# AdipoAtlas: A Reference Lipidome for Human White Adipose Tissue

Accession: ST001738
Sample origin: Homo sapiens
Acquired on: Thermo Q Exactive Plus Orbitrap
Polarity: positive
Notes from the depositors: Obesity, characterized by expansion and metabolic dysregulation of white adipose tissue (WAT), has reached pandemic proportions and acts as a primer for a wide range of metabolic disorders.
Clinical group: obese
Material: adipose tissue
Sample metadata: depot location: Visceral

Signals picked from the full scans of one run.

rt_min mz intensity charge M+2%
1.54 214.084 3.9e5 - -
1.54 505.892 3.8e5 - -
1.54 471.336 3.2e5 - -
1.54 155.054 2.7e5 - -
1.54 789.584 1.7e5 - -
1.55 171.065 3.8e5 - -
1.55 171.101 3.2e5 - -
1.55 922.631 2.3e5 - -
1.56 163.098 2.2e6 1 -
1.56 184.064 9.7e5 - -
1.56 165.077 5.6e5 - -
1.56 179.093 4.3e5 - -
1.56 161.082 4.2e5 - -
1.56 202.109 3.4e5 - -
1.56 231.135 3.0e5 - -
1.56 152.082 2.9e5 - -
1.56 156.077 2.4e5 - -
1.56 164.118 1.9e5 - -
1.56 189.114 1.8e5 - -
1.56 216.125 1.8e5 - -
1.57 204.125 4.2e5 - -
1.57 241.105 3.6e5 - -
1.57 223.064 1.7e5 - -
1.58 502.293 6.9e5 - -
1.58 284.099 5.9e5 - -
1.58 358.201 4.7e5 1 -
1.58 603.535 4.5e5 - -
1.58 768.555 4.0e5 1 -
1.58 434.322 3.9e5 - -
1.58 427.314 3.8e5 2 -
1.58 504.309 3.7e5 - -
1.58 605.551 2.9e5 1 -
1.58 902.575 2.9e5 - -
1.58 782.533 2.4e5 - -
1.58 231.123 1.7e5 - -
1.59 470.333 2.0e6 2 -
1.59 627.535 1.2e6 1 -
1.59 211.133 9.3e5 - -
1.59 742.538 8.7e5 1 -
1.59 219.123 8.5e5 1 -
